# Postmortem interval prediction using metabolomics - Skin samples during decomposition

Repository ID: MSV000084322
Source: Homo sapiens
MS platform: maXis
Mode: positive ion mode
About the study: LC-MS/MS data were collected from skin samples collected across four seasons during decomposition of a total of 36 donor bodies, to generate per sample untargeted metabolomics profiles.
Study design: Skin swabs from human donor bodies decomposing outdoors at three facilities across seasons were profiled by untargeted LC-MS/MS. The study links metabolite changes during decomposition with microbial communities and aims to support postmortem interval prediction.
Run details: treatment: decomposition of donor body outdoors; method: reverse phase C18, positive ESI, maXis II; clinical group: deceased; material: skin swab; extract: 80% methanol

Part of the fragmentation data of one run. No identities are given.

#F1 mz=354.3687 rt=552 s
• [214.215,125]
• [354.373,1000]

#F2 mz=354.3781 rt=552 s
• [222.048,1000]
• [273.896,340]
• [337.234,383]
• [352.328,511]

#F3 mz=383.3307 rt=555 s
• [97.102,42]
• [131.082,50]
• [149.063,51]
• [183.099,53]
• [183.119,57]
• [191.185,60]
• [204.149,71]
• [239.196,72]
• [381.206,43]
• [383.331,1000]

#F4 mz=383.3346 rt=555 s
• [125.119,53]
• [157.074,52]
• [172.123,53]
• [173.133,56]
• [225.226,60]
• [240.188,59]
• [365.302,51]
• [366.285,56]
• [381.364,101]
• [383.333,1000]

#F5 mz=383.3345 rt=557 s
• [107.049,720]
• [109.093,622]
• [123.105,866]
• [132.995,695]
• [157.123,744]
• [173.121,878]
• [179.174,1000]
• [367.323,695]
• [381.118,780]
• [381.343,841]

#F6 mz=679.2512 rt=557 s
• [117.089,64]
• [334.242,46]
• [337.041,86]
• [337.107,454]
• [338.075,52]
• [338.119,79]
• [365.133,1000]
• [366.135,206]
• [403.263,50]
• [676.514,49]

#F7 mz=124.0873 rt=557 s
• [83.053,25]
• [124.087,1000]

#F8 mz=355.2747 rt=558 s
• [133.087,780]
• [336.109,1000]
• [353.161,678]

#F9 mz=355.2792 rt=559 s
• [126.075,119]
• [151.065,155]
• [222.061,136]
• [338.318,178]
• [353.271,127]
• [355.279,1000]

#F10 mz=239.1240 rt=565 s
• [106.075,116]
• [117.089,467]
• [163.044,116]
• [163.079,1000]
• [164.021,102]
• [164.085,105]
• [223.118,116]

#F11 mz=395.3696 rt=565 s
• [99.112,261]
• [133.107,333]
• [149.128,364]
• [159.080,302]
• [177.170,302]
• [213.164,277]
• [255.204,256]
• [337.107,374]
• [393.293,261]
• [395.374,1000]

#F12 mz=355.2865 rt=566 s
• [353.044,162]
• [355.289,1000]

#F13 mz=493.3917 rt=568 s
• [97.103,281]
• [269.108,352]
• [269.174,286]
• [313.241,246]
• [354.815,261]
• [381.233,533]
• [381.264,1000]
• [413.174,246]
• [489.826,246]
• [491.509,216]

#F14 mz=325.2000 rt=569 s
• [209.117,65]
• [211.112,62]
• [269.072,38]
• [270.120,60]
• [291.183,65]
• [307.192,97]
• [323.098,45]
• [323.143,53]
• [323.184,84]
• [325.197,1000]

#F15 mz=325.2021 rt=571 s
• [149.049,68]
• [157.099,85]
• [183.138,76]
• [207.070,63]
• [213.050,65]
• [243.884,68]
• [284.290,125]
• [307.187,75]
• [323.206,85]
• [325.198,1000]

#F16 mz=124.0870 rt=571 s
• [123.087,35]
• [123.956,31]
• [124.019,33]
• [124.067,225]
• [124.086,1000]

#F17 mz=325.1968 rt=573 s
• [133.107,139]
• [149.062,101]
• [171.105,81]
• [210.184,134]
• [226.117,136]
• [279.903,56]
• [302.031,126]
• [309.185,86]
• [323.195,53]
• [325.198,1000]

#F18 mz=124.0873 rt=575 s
• [123.048,29]
• [123.090,17]
• [124.063,129]
• [124.086,1000]

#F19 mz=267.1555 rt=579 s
• [100.237,141]
• [139.084,135]
• [250.130,58]
• [267.154,1000]

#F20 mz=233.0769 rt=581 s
• [190.072,87]
• [233.077,1000]

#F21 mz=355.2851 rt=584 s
• [118.086,122]
• [353.056,99]
• [353.088,92]
• [353.243,72]
• [355.282,1000]

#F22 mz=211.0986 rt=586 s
• [105.023,197]
• [149.065,1000]
• [150.056,74]
• [180.107,214]
• [211.096,157]

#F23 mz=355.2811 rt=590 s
• [335.142,124]
• [351.865,41]
• [353.194,110]
• [355.284,1000]

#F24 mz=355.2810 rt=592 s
• [101.061,82]
• [235.002,64]
• [272.969,57]
• [296.226,104]
• [296.265,56]
• [309.293,57]
• [312.997,93]
• [339.220,81]
• [353.216,67]
• [355.283,1000]

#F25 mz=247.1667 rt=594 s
• [80.932,125]
• [124.088,1000]
• [133.976,141]
• [229.166,214]

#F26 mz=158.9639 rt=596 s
• [90.977,1000]

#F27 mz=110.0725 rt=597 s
• [87.004,317]
• [90.945,290]
• [96.011,371]
• [97.011,473]
• [99.014,376]
• [99.956,425]
• [100.016,349]
• [106.024,382]
• [108.058,124]
• [110.072,1000]

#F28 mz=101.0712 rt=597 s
• [100.005,189]
• [101.046,129]
• [101.071,1000]
• [101.441,36]

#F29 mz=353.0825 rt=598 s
• [124.091,71]
• [230.139,1000]
• [231.143,126]
• [266.905,68]
• [284.888,83]
• [303.193,49]
• [329.166,55]
• [351.171,47]
• [351.215,150]
• [353.081,295]

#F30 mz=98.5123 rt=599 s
• [78.000,167]
• [90.952,653]
• [96.013,1000]

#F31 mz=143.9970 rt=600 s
• [84.959,283]
• [100.994,211]
• [105.033,477]
• [114.953,439]
• [115.953,270]
• [116.967,490]
• [121.967,1000]
• [122.021,371]
• [131.956,177]
• [132.969,211]

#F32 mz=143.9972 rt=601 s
• [74.942,190]
• [84.952,242]
• [93.951,187]
• [98.958,226]
• [103.955,264]
• [121.967,1000]
• [126.960,303]
• [133.960,264]
• [137.001,203]
• [143.998,190]
